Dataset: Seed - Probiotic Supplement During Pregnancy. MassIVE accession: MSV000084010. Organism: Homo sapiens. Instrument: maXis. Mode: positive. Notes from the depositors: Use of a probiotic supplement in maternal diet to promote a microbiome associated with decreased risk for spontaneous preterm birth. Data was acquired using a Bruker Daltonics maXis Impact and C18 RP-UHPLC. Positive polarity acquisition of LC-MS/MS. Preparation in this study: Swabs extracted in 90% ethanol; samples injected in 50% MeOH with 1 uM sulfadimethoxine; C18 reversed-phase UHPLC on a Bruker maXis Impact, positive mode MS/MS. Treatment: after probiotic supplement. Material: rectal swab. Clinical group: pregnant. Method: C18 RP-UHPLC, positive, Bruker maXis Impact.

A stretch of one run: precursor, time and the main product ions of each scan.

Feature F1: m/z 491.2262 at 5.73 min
strong (>30%): 491.227
medium (5-30%): 149.057 160.992 271.118 334.097 369.191 375.142 488.327 489.289 489.330
weak (<5%): 105.035 249.048 337.109 370.196 370.668 476.122 489.209

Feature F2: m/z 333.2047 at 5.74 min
strong (>30%): 105.034 149.060 160.991 179.002
medium (5-30%): 106.037 150.064 161.995 197.012 215.024 249.044 267.054
weak (<5%): 77.039 107.041 117.002 147.984 165.994 180.005 181.003 187.008 250.046 268.057 283.031 285.063 327.056 331.188

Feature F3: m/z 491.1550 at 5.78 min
strong (>30%): 105.034 149.060 334.097 475.108
medium (5-30%): 150.063 160.992 179.002 197.013 249.045 267.055 335.100 371.082 476.112
weak (<5%): 106.037 161.995 215.023 250.047 273.078 285.066 327.056 336.095 345.066 353.071 355.217 372.086 389.092 477.112 479.103

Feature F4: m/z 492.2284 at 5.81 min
strong (>30%): 105.034 149.060 334.097 475.108
medium (5-30%): 150.063 160.992 179.003 197.013 249.044 267.055 335.101 355.217 371.083 373.226 389.092 476.111
weak (<5%): 106.037 161.995 273.078 285.066 326.165 327.054 335.168 337.205 345.068 353.075 372.087 477.108

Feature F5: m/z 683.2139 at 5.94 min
strong (>30%): 233.079 353.102
medium (5-30%): 234.084 337.105 354.104 365.139 366.143 367.117 369.066
weak (<5%): 155.105 184.072 227.129 338.110 351.170 353.196 353.236 355.110 355.221 359.217 370.076 371.186 373.227 387.078 679.421 679.456 680.453 681.351 681.470

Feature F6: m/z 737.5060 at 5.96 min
strong (>30%): 737.506
weak (<5%): 227.127 239.083 421.203 614.281 674.299 734.320 734.437 735.320 735.442 735.488

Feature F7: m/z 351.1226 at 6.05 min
strong (>30%): 351.122
medium (5-30%): 222.975
weak (<5%): 137.098 311.189 349.189

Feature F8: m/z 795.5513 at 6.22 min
strong (>30%): 795.550
weak (<5%): 171.105 382.297 407.186 792.468 793.486

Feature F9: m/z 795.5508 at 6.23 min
strong (>30%): 795.551
weak (<5%): 227.129 293.217 337.112 382.296 407.185 408.189 792.471 792.972 793.471 793.981

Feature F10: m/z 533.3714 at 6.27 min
strong (>30%): 533.371
medium (5-30%): 105.034 163.078 362.130 503.141 531.363
weak (<5%): 106.037 125.097 147.046 160.991 177.096 315.120 365.133 381.102 399.116 435.095 451.227 503.074 504.134 505.152 530.356

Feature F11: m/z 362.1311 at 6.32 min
strong (>30%): 105.034 163.078 226.216
medium (5-30%): 222.980 258.995

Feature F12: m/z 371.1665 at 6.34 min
strong (>30%): 371.166
medium (5-30%): 71.087 91.058 123.116 136.922 154.935

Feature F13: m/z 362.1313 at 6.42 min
strong (>30%): 105.034 160.993 163.077
medium (5-30%): 106.037 164.081 179.004 197.014 243.101
weak (<5%): 77.040 161.997 180.008 201.021 215.025 219.033 237.044 283.033 323.066 341.073

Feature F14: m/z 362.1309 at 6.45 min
strong (>30%): 105.034 160.993 163.077
medium (5-30%): 106.038 179.003 197.014 243.102
weak (<5%): 77.040 161.997 164.081 201.024 215.025 237.046 277.077 283.031 301.041 323.063 341.074

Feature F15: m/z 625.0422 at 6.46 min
strong (>30%): 622.035
medium (5-30%): 540.012 623.038 625.039
weak (<5%): 331.957 393.975 413.982 415.978 455.992 475.998 477.995 541.017 558.024 622.394 622.700 623.369

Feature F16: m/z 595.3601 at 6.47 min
strong (>30%): 595.354
medium (5-30%): 133.087 593.349 593.683
weak (<5%): 85.102 89.061 102.067 121.065 124.083 144.078 146.095 147.081 155.101 163.078 165.093 166.093 177.114 221.143 247.209 291.234 407.209 451.236 495.260 496.270 507.282 539.294 567.315

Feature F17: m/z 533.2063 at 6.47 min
strong (>30%): 105.034 163.077 362.131 381.105 503.143 504.147
medium (5-30%): 160.993 164.080 179.003 283.031 301.043 301.112 363.133 382.108 399.115 400.119 505.148 521.154
weak (<5%): 99.081 106.038 133.087 197.014 240.094 261.079 277.079 295.088 319.052 522.156

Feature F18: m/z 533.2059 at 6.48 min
strong (>30%): 105.034 163.077 362.131 381.105 399.116 503.143
medium (5-30%): 106.039 160.993 164.080 179.003 197.014 283.031 301.042 301.112 319.053 363.133 382.109 400.122 504.146 505.150 521.154
weak (<5%): 121.066 133.087 240.094 261.080 277.077 295.088 522.158

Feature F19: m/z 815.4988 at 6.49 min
strong (>30%): 815.496
weak (<5%): 89.061 124.082 133.087 155.101 165.093 177.113 247.207 291.234 812.489 812.990 813.492 813.992

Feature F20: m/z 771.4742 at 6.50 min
strong (>30%): 771.469
weak (<5%): 89.060 102.068 121.066 124.082 133.087 147.082 165.092 177.114 221.140 247.208 291.235 365.139 427.112 428.114 768.460 768.963 769.466 769.967

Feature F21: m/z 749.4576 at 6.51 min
strong (>30%): 749.455
weak (<5%): 89.060 121.066 124.082 133.087 165.092 177.114 247.209 291.235 746.445 746.948 747.451

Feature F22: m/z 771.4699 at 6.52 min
strong (>30%): 771.468
weak (<5%): 89.061 133.087 177.114 247.208 291.235 768.460 768.962 769.465

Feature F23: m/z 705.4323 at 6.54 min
strong (>30%): 705.430
medium (5-30%): 365.141
weak (<5%): 89.061 121.066 133.087 177.115 247.209 291.235 366.144 702.421 702.924 703.423

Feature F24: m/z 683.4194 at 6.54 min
strong (>30%): 683.417
weak (<5%): 89.061 121.066 133.087 177.114 247.208 291.235 640.362 680.407 680.910 681.412

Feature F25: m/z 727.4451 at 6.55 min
strong (>30%): 727.443
weak (<5%): 89.060 121.067 133.087 177.114 247.209 291.235 724.436 724.939 725.444

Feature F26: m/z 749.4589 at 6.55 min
strong (>30%): 749.457
weak (<5%): 89.061 133.087 144.079 177.113 247.209 291.234 683.416 683.921 705.431 705.930 746.446 746.949 747.450

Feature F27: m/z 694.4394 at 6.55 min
strong (>30%): 661.403 661.906 662.407
medium (5-30%): 89.060 121.066 133.087 144.079 147.083 166.092 177.114 247.209 291.237 363.180 407.209 451.234 495.262 539.289 662.909 669.384 669.887 670.388 690.908 691.404 691.908 692.411
weak (<5%): 165.092 248.214 647.373

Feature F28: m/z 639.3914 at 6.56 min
strong (>30%): 639.390
weak (<5%): 89.061 102.068 121.066 124.082 133.087 177.114 247.208 291.236 596.335 636.381 636.881 637.384

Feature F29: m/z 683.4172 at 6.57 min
strong (>30%): 683.416
weak (<5%): 89.061 121.066 133.087 177.115 227.204 247.209 291.236 385.183 680.405 680.908 681.414

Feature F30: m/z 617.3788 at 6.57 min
strong (>30%): 617.376
weak (<5%): 89.061 121.066 133.087 165.092 177.114 247.208 291.235 321.243 477.995 540.012 574.322 614.366 614.869 615.372

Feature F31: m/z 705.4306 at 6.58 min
strong (>30%): 705.429
medium (5-30%): 365.140
weak (<5%): 89.060 102.069 121.066 124.081 133.087 177.114 227.204 247.208 291.237 352.287 366.145 639.388 639.888 661.403 702.420 702.923 703.424

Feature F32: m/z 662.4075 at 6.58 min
strong (>30%): 662.406
medium (5-30%): 352.286
weak (<5%): 89.060 121.066 133.087 177.114 247.209 365.140 658.897 659.400

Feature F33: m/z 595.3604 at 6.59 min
strong (>30%): 595.359
weak (<5%): 89.060 121.065 133.087 177.113 227.202 247.208 552.306 592.350 592.852 593.355

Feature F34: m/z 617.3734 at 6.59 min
strong (>30%): 617.373
weak (<5%): 89.060 121.066 133.086 177.113 227.201 247.207 321.243 393.973 475.996 477.993 540.010 558.020 614.364 614.695 614.866 615.033 615.365

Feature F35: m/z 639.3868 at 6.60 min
strong (>30%): 639.386
medium (5-30%): 227.202
weak (<5%): 89.061 121.065 133.087 165.093 177.112 228.206 247.207 343.224 636.376 636.881 637.380

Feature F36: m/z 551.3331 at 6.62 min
strong (>30%): 551.332
medium (5-30%): 227.202
weak (<5%): 89.060 121.065 133.086 177.111 228.206 247.207 271.152 488.262 548.324 548.829 549.330

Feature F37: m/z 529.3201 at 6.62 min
strong (>30%): 529.319
weak (<5%): 89.060 102.068 121.065 133.086 165.092 177.113 227.202 247.207 287.148 331.177 526.311 526.813 527.317

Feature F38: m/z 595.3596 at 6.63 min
strong (>30%): 595.359
weak (<5%): 89.060 102.067 121.065 133.087 135.080 165.092 177.113 227.201 247.207 291.231 319.226 407.208 592.349 592.409 592.852 593.354

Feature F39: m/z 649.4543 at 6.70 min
strong (>30%): 649.454
medium (5-30%): 646.394 646.896
weak (<5%): 337.106 647.397

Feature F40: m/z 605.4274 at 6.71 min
strong (>30%): 605.428
weak (<5%): 133.086 307.228 319.225 602.361 602.862 603.370

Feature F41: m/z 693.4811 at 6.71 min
strong (>30%): 690.420 690.922 693.480
medium (5-30%): 691.423 691.926
weak (<5%): 89.061 121.065 133.086 184.074 337.106 341.268 351.165 369.176 379.155 380.158 385.181

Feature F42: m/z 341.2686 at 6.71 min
strong (>30%): 341.268
medium (5-30%): 91.054 105.034 163.076 171.012
weak (<5%): 95.086 105.073 106.037 164.080 261.109 270.283

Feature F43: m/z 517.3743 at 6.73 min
strong (>30%): 517.375
weak (<5%): 133.086

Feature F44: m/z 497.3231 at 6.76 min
strong (>30%): 497.322
weak (<5%): 89.060 133.087 177.113 379.166 397.179 415.182 433.198 494.314 494.815 495.317

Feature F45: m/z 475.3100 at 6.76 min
strong (>30%): 473.348 475.309
weak (<5%): 133.087 472.300 472.802

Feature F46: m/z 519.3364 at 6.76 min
strong (>30%): 517.375 519.336
weak (<5%): 89.061 133.086 516.328 516.830

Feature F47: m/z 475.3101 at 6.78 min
strong (>30%): 473.348 475.309
weak (<5%): 89.060 133.087 472.301 472.802

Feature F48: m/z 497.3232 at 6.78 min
strong (>30%): 497.323
weak (<5%): 89.060 133.087 177.115 379.164 397.173 415.183 433.199 494.313 494.817 495.317

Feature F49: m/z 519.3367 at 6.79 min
strong (>30%): 517.375 519.336
weak (<5%): 89.060 133.087 395.136 516.327 516.827

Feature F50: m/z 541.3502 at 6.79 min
strong (>30%): 541.349
weak (<5%): 89.061 133.085 177.115 538.339 538.838 539.345

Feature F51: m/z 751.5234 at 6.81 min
strong (>30%): 751.523
weak (<5%): 749.509
